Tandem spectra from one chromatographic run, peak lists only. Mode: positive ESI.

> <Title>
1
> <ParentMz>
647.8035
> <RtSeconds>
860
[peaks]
297.107;7
419.012;7
422.993;6
463.221;6
475.238;9
487.253;9
489.181;9
513.178;8
515.189;8
517.241;9
583.259;5
589.308;7
601.402;8
615.458;9
627.369;7
628.336;6
628.582;9
629.454;14
630.312;6
631.350;6
639.429;5
645.447;100

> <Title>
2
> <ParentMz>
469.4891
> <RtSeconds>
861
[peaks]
151.897;14
177.058;14
230.060;14
270.060;36
270.175;19
282.992;94
357.022;15
373.022;14
375.008;37
406.187;15
407.067;38
408.243;23
414.241;16
433.116;15
440.865;18
448.999;17
450.118;24
450.760;36
451.082;100
452.225;18
452.707;19
453.238;19

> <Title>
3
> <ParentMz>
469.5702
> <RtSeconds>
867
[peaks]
135.959;10
198.954;15
270.897;12
283.059;91
284.043;45
295.928;14
354.863;16
358.230;12
367.103;12
369.226;15
375.001;12
381.175;16
387.053;11
407.302;11
409.228;13
414.014;18
422.233;14
428.901;16
450.825;23
451.166;100
452.058;39
453.148;29

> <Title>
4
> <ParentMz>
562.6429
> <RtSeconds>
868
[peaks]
363.015;2
419.086;16
420.115;9
474.212;2
475.141;100
476.090;33
516.248;2
517.182;54
517.772;11
518.038;6
518.314;5
518.594;2
518.887;1

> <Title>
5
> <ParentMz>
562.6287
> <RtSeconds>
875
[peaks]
362.972;6
391.047;5
393.066;6
419.014;22
420.045;8
474.681;9
475.106;100
476.149;30
477.297;5
485.147;5
493.310;7
514.233;5
516.454;10
517.127;37
517.335;14
517.483;6
517.866;13
518.172;11
519.179;5
543.287;13
544.477;13
545.413;7

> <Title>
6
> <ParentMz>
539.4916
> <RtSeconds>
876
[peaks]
196.991;3
255.996;6
256.312;6
260.001;3
311.157;4
327.020;33
427.210;3
441.008;12
478.252;4
493.280;6
497.137;100
498.207;16
501.161;3
505.210;5
510.361;37
511.353;5
512.414;3
519.186;9
520.306;13
521.324;8
522.367;10
523.235;6

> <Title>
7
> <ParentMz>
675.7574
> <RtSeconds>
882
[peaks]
185.022;5
211.959;5
284.997;15
311.272;7
329.021;10
389.061;85
389.856;10
391.077;12
395.084;5
418.975;77
420.049;9
517.213;8
523.147;6
541.250;100
542.357;14
543.270;4
645.333;10
647.303;6
656.048;9
657.358;32
658.365;8
672.867;6

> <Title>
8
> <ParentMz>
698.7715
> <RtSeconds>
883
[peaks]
239.200;4
251.064;3
365.146;2
367.046;2
383.123;4
385.131;50
386.174;9
396.824;4
497.105;2
500.337;3
501.204;100
502.212;25
515.232;3
517.129;3
519.198;68
520.243;13
533.044;4
533.262;1
635.307;7
652.457;2
653.359;40
654.331;7

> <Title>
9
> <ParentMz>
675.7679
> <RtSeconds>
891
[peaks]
281.058;22
336.010;55
350.139;40
377.144;18
389.011;44
391.074;46
417.130;33
419.045;100
489.237;36
501.244;30
534.269;19
541.254;85
542.194;39
545.291;39
562.358;21
563.226;49
613.343;20
655.541;40
656.388;34
657.331;59
658.386;35
673.513;19

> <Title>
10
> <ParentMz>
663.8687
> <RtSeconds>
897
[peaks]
495.182;23
496.132;15
551.221;74
552.257;31
552.752;1
606.786;1
607.346;100
608.308;30

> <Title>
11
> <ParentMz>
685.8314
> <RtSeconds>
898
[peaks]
284.115;24
422.959;88
451.081;5
481.971;42
547.240;17
548.649;100
552.132;92
573.273;30
620.042;2
630.179;13
637.616;67
665.102;19
666.054;13
666.371;11
667.491;31
668.419;12
671.459;14
683.116;18
683.762;1

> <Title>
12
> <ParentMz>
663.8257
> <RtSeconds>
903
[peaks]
495.193;40
496.163;20
551.267;95
551.801;1
552.218;35
607.344;100
608.280;29

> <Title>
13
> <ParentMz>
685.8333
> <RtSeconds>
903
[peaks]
497.147;37
507.368;9
567.333;13
607.308;14
641.272;100
665.586;12
668.240;27
668.475;29

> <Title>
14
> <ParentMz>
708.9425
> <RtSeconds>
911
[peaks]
551.249;4
552.271;4
607.353;35
608.363;18
663.426;100
664.332;40

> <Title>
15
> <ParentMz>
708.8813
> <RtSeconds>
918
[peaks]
495.091;1
551.193;4
552.233;5
607.357;41
608.332;22
663.413;100
664.337;45

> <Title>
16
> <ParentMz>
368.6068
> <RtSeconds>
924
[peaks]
128.051;3
130.132;100
131.056;7
146.991;1
183.117;6
184.116;1
186.115;1
187.084;2
214.022;2
256.207;5
296.928;1
303.116;3
312.202;67
313.193;13
314.678;2
324.272;2
333.149;5
349.110;4
350.271;1
355.990;3

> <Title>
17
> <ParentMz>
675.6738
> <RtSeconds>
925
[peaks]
319.058;14
335.061;19
336.032;19
337.059;21
379.145;12
390.979;13
393.147;20
418.996;45
463.231;19
501.119;14
502.147;12
519.238;100
520.345;21
541.258;90
542.360;13
559.441;14
617.341;22
637.460;12
638.302;15
655.448;73
656.295;54
673.463;15

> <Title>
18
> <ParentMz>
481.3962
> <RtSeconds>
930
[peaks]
283.039;12
325.061;24
326.076;5
341.069;2
342.023;2
355.043;100
356.059;22
409.715;1
447.111;1
453.082;5
463.281;2
464.987;3
465.208;1

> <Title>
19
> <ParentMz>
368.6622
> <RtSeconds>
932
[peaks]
111.027;19
121.084;19
130.136;100
133.053;15
150.161;3
175.021;3
184.127;28
212.147;12
257.084;9
265.990;4
296.136;31
312.160;40
312.370;27
313.093;15
321.022;14
324.209;12
344.959;5
352.178;12
366.084;8

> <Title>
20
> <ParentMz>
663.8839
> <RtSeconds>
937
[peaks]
335.994;2
449.115;1
481.238;1
495.108;25
496.148;13
549.203;2
551.237;89
552.195;37
603.411;1
607.306;100
608.254;28

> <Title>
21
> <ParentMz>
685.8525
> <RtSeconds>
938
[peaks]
354.846;24
391.959;20
408.210;23
428.082;22
428.862;74
533.256;22
557.212;44
571.389;25
598.356;19
623.254;39
628.367;21
640.275;48
641.195;42
651.401;24
655.745;19
665.445;31
666.424;61
667.427;60
668.399;100
679.393;55
681.992;31
683.359;31

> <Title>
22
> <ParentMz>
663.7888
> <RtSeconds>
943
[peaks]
277.102;1
336.042;6
449.128;3
495.136;32
496.106;12
502.206;1
543.363;1
549.286;4
551.227;90
552.269;32
607.310;100
608.285;31
651.039;1

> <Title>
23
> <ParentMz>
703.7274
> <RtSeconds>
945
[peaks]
260.022;9
284.997;9
292.992;10
388.982;100
390.033;10
418.975;50
420.013;24
437.118;10
444.930;14
474.178;9
503.127;16
551.184;11
569.384;51
575.207;11
637.241;11
643.648;11
673.394;11
684.271;8
685.419;19
686.600;25
694.116;8
701.482;22

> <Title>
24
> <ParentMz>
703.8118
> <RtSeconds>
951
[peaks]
389.044;42
416.999;29
418.036;49
422.968;38
460.039;42
503.069;100
504.116;28
552.303;44
569.123;26
569.329;77
575.293;30
615.315;28
635.482;75
638.424;31
643.350;63
645.424;35
645.836;81
675.486;48
685.385;40
686.387;39
701.191;27
701.424;59

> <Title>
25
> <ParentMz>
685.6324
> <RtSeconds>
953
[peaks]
271.043;69
354.789;28
385.143;16
391.303;16
427.899;23
428.838;49
429.802;37
495.314;23
515.150;30
587.241;20
604.335;20
640.358;57
647.441;18
650.421;26
655.549;30
661.463;20
664.272;15
665.561;44
667.619;22
668.356;100
675.116;27
683.513;70

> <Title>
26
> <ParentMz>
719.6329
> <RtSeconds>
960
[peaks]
237.868;23
255.209;23
396.179;22
406.022;27
434.934;22
497.173;100
498.159;49
503.248;24
546.347;31
554.708;37
583.366;27
603.450;29
617.466;22
626.209;24
653.868;22
699.282;36
699.520;25
701.557;28
702.443;30
710.992;34
712.366;26
717.149;24

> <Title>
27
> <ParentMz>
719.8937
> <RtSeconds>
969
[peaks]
378.897;10
407.085;13
497.095;15
498.367;13
516.308;12
547.334;10
549.928;11
553.398;11
576.491;9
599.389;39
601.587;9
671.619;12
672.333;100
672.484;13
673.336;81
674.265;54
682.304;10
684.492;11
685.179;13
701.257;11
702.601;16
703.366;12

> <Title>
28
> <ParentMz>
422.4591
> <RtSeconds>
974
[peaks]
119.108;1
120.069;2
133.074;2
134.055;25
135.023;2
148.062;12
162.133;1
296.075;5
308.153;1
322.113;5
323.102;6
336.105;100
337.091;34
338.181;4
350.159;9
351.155;4
365.059;2
378.087;1
404.978;2

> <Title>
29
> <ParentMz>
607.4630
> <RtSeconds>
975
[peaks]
202.209;2
215.963;2
227.187;3
269.206;4
283.191;3
296.170;2
386.179;2
433.145;4
438.993;2
475.319;4
495.118;100
496.124;35
551.223;98
551.791;3
552.229;25
561.429;3
562.389;2
588.351;3
589.265;3
589.558;2
590.379;2
605.357;12

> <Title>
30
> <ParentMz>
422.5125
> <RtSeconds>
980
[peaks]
120.075;1
134.015;12
135.037;1
148.040;11
162.032;1
175.985;1
195.091;1
238.040;1
296.134;5
322.106;10
323.101;3
336.129;100
337.128;29
338.179;2
350.090;11
351.088;5
364.148;1
365.106;2
366.193;1
376.922;1
378.068;3
402.022;1

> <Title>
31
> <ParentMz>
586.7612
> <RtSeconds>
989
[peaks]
474.207;74
475.201;35
530.260;100
531.243;28

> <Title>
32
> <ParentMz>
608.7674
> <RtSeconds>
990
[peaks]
188.990;21
194.960;35
227.100;72
283.185;100
287.021;24
304.959;36
346.210;15
347.990;23
355.178;37
365.272;44
377.085;54
495.024;30
551.090;17
551.526;15
561.114;15
562.022;61
576.273;60
588.305;19
588.495;12
591.210;60
606.274;30
606.520;42

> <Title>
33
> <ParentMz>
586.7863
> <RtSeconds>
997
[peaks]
370.995;2
474.170;73
475.157;31
530.243;100
531.251;27

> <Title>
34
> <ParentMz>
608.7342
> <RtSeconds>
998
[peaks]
179.147;18
195.116;19
218.772;20
269.150;34
279.076;47
296.178;22
354.913;36
390.959;25
463.053;21
485.272;33
495.018;20
546.398;35
551.209;100
552.182;21
571.365;19
573.584;28
574.240;30
582.742;34
591.377;30
592.282;20
606.325;42
606.478;19

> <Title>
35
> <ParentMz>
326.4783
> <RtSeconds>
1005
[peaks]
124.989;1
184.178;11
186.212;100
187.078;18
190.959;4
191.991;7
194.145;1
224.865;3
256.065;3
266.053;2
266.833;2
296.209;3
297.929;7

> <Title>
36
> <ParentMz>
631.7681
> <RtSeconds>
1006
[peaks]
253.216;2
282.109;1
283.201;2
297.164;1
323.168;1
351.367;2
357.084;1
375.112;1
394.234;3
395.169;2
415.056;1
422.297;7
423.275;15
449.319;2
530.152;2
530.444;1
531.201;2
586.348;100
587.339;41
612.425;2
614.319;2
615.323;1

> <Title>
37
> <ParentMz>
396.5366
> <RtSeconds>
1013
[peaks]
130.158;73
131.054;5
144.042;4
151.966;3
186.097;4
194.994;3
231.022;2
284.119;7
310.976;11
324.178;3
337.327;2
340.246;100
341.289;30
342.242;6
349.116;2
351.973;3
372.865;2
376.713;5
377.102;10
377.742;2
378.172;6
380.022;2

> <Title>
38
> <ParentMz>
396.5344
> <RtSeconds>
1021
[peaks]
130.054;84
214.022;15
244.084;14
260.959;16
269.091;83
291.053;14
293.027;23
294.021;23
307.067;14
310.063;22
311.009;34
312.147;25
325.055;15
340.311;100
341.139;25
346.928;20
350.116;15
358.230;15
376.964;61
377.170;43
377.868;34
379.141;44

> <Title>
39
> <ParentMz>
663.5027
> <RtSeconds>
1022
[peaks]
269.150;2
321.123;4
336.018;10
354.007;3
420.803;2
449.062;6
482.095;2
489.184;2
495.128;29
496.123;16
516.622;2
549.194;14
550.172;3
551.220;100
551.854;4
552.189;39
607.318;90
608.344;21
622.522;2
645.258;3
647.288;2
661.339;2

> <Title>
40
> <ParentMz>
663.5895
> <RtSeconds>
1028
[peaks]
271.193;2
322.898;2
335.981;5
377.170;3
408.218;2
449.009;2
450.260;3
480.991;2
481.139;2
489.274;3
495.138;34
496.121;15
549.144;6
550.095;4
551.238;100
552.222;35
554.321;2
607.324;83
608.332;37
619.348;2
643.565;3
646.537;2

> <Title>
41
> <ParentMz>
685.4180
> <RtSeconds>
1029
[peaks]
195.906;3
268.877;4
354.891;20
355.907;11
356.878;4
358.832;9
359.427;3
360.802;5
428.434;3
428.883;100
429.873;35
430.802;13
444.971;4
621.473;6
638.563;3
640.294;5
664.506;3
666.600;15
667.636;10
668.254;4
668.604;5
682.597;5

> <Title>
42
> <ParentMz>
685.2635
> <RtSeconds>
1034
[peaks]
268.854;5
285.839;3
294.960;2
324.821;4
342.742;3
354.882;17
355.877;9
358.795;7
359.845;3
361.221;2
374.242;3
428.463;4
428.876;100
429.837;33
430.860;13
446.163;2
637.323;4
640.167;2
664.641;2
666.666;13
667.625;3
668.292;2

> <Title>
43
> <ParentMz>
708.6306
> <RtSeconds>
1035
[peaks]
307.241;2
377.140;5
378.094;1
393.116;2
495.232;2
496.160;2
551.205;5
552.229;7
607.307;47
608.338;30
643.373;1
653.711;2
662.720;2
663.372;100
664.389;34
676.262;2
686.853;2
688.514;4
689.621;2
690.587;5
691.598;3
696.585;2

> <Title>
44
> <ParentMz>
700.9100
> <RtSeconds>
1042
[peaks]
282.140;3
635.520;2
646.631;6
647.523;2
653.361;1
664.690;13
665.625;11
680.691;2
681.651;1
682.649;100
683.621;42

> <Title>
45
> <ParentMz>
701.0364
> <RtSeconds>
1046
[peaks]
282.121;3
300.130;2
382.266;1
400.174;1
634.665;3
635.506;1
646.602;5
664.618;15
665.644;9
681.835;1
682.640;100
683.587;45

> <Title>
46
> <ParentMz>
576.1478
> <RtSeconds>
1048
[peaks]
194.928;70
234.997;79
245.071;53
263.114;45
265.064;46
312.973;37
313.242;37
319.086;51
377.116;55
396.959;57
433.522;37
457.147;46
528.256;36
528.804;31
532.178;32
532.617;64
546.635;36
553.929;35
556.420;100
558.456;47
559.392;51
571.398;39

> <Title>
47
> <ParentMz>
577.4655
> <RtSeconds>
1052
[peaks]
263.071;35
265.140;37
285.034;16
292.053;12
296.154;21
313.080;38
337.057;14
393.115;13
401.959;12
405.335;12
441.330;16
504.494;11
520.428;14
540.314;15
541.054;12
543.209;17
550.459;18
558.505;18
559.272;14
560.437;100
560.854;15
575.253;34

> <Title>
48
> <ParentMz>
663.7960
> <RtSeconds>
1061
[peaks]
249.023;2
336.085;1
377.116;2
391.022;1
449.097;3
460.022;1
495.112;35
496.037;11
497.019;1
502.116;1
537.616;1
549.143;4
550.839;2
551.256;76
552.203;42
562.522;1
581.145;2
607.323;100
608.359;20
622.905;1
641.272;2
647.329;2

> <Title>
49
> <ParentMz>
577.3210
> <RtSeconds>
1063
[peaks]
240.928;49
245.084;48
265.090;61
300.049;48
310.928;65
313.085;71
317.241;44
319.243;34
354.897;41
431.240;34
433.741;79
441.230;70
483.303;34
497.555;100
503.365;33
543.242;66
552.437;47
553.334;40
556.459;52
560.410;98
564.209;41
575.107;85

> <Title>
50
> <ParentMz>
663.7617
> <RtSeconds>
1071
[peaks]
338.053;1
495.136;34
496.064;14
543.209;2
544.459;1
549.175;3
550.202;2
551.204;85
552.203;42
562.459;1
607.311;100
608.279;27
608.508;2
615.903;1
621.928;2
626.803;2
640.897;2
643.938;1
647.415;5
648.235;3
652.272;2
662.084;1

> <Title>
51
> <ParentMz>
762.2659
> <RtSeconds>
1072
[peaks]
447.959;2
522.993;3
523.369;3
552.687;7
575.384;52
576.427;18
577.469;100
578.463;9
653.460;2
654.928;4
661.930;3
662.370;3
663.087;2
663.405;12
669.366;4
682.285;3
700.307;3
701.460;4
718.211;5
740.835;2
744.147;3
750.154;4

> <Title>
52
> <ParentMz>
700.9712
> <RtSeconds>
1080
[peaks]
265.094;4
282.151;5
348.148;4
364.209;4
429.741;3
441.991;5
454.089;4
489.022;4
512.588;6
602.366;4
624.398;3
634.464;6
646.612;6
647.579;5
653.872;3
664.638;10
665.776;8
670.398;4
682.148;6
682.645;100
683.628;37
697.073;3

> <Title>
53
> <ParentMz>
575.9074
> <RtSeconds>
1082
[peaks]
239.241;75
361.272;41
421.111;45
455.101;35
455.679;35
479.397;86
484.459;39
500.836;59
501.337;30
525.115;47
527.959;32
529.275;35
537.860;75
541.189;100
544.812;33
549.927;33
551.184;46
551.513;48
552.680;38
556.271;66
563.960;36
574.187;45

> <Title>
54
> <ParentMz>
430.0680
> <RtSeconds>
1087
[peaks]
191.813;17
270.979;18
307.855;12
309.990;100
310.918;31
337.993;14
365.990;13
384.089;53
387.961;13
402.010;23
402.186;17
402.408;18
402.708;16
403.354;12
404.709;18
405.438;15
407.726;20
410.180;14
412.117;53
413.082;17
420.666;13
423.725;14

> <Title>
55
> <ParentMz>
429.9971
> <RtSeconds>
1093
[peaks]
254.742;22
292.237;17
293.991;14
300.940;12
308.740;11
309.709;10
310.081;100
311.024;52
323.099;17
331.805;13
364.244;14
381.991;16
385.094;27
395.115;11
402.034;27
402.791;11
403.460;15
403.936;12
408.388;27
410.022;10
411.835;19
412.098;11

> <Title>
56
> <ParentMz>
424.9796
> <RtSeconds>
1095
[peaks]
219.022;14
253.954;8
308.038;8
310.012;100
310.986;27
323.929;11
338.043;11
383.949;11
391.053;6
401.147;8
401.891;41
402.785;7
403.023;9
404.183;7
404.872;7
406.114;10
406.737;10
407.152;16
409.995;7
414.307;7
422.123;9
423.459;7

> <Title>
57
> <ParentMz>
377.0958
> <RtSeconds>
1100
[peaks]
143.084;11
157.044;30
158.116;18
159.007;40
171.058;11
183.113;17
184.959;15
196.940;13
198.897;9
208.834;16
210.089;13
211.053;10
249.029;12
251.058;100
252.979;32
293.037;23
329.147;11
347.072;17
356.987;47
369.025;18
374.929;12
375.278;11

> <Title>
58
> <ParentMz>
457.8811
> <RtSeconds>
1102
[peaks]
225.834;13
226.891;12
241.959;11
267.939;25
281.969;29
283.865;11
324.039;12
337.955;100
338.991;25
368.912;14
390.773;11
399.103;11
411.955;24
427.834;18
428.423;13
430.052;30
430.879;12
432.439;33
432.729;10
433.514;12
451.462;12
455.242;9

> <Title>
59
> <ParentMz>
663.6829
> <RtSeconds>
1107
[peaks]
311.084;2
334.147;2
336.025;2
383.316;1
449.056;2
454.741;2
495.142;32
496.151;19
549.188;3
551.211;96
552.232;36
570.097;2
572.147;2
582.835;2
607.314;100
607.886;2
608.297;21
616.119;2
630.178;2
641.339;4
642.178;3
647.370;7

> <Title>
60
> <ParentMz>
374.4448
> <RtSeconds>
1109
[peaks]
140.022;10
174.825;7
179.960;12
189.897;6
200.007;13
214.055;9
246.959;15
249.032;6
251.053;6
254.115;7
265.272;10
272.022;8
276.084;7
285.992;8
302.022;6
305.122;7
344.054;13
346.010;28
347.080;6
353.897;10
356.045;100
357.044;23

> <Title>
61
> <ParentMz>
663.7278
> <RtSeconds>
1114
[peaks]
336.001;3
395.805;2
454.991;2
470.708;2
476.991;2
495.114;27
496.163;20
515.617;2
551.206;89
552.208;31
553.303;5
573.022;2
599.999;5
604.522;2
607.289;100
608.302;22
608.446;3
647.455;14
648.360;8
649.280;2
660.493;2
661.713;2

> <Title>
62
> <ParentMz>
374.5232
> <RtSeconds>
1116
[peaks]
126.022;8
170.011;18
174.938;6
185.049;11
193.928;9
196.084;9
197.975;17
204.930;7
228.053;17
231.991;10
232.897;20
290.011;6
315.210;6
328.714;13
346.105;51
347.071;8
347.430;16
353.913;10
355.145;11
356.101;100
357.035;39
357.812;10

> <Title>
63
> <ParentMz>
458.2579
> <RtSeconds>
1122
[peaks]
191.890;17
268.116;9
268.965;9
336.002;9
338.013;100
339.014;11
398.772;10
410.084;14
411.828;17
412.921;22
416.209;9
418.022;15
428.339;16
431.243;17
431.776;31
432.135;9
432.454;10
433.175;11
435.483;16
440.818;15
442.078;20
445.366;12

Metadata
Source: Fungi
Acquired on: amaZon X
Preparation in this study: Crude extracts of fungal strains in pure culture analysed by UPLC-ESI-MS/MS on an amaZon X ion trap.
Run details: setting: root endosphere isolate; method: UPLC-ESI-MS/MS, amaZon X; material: crude extract of pure fungal culture
Project: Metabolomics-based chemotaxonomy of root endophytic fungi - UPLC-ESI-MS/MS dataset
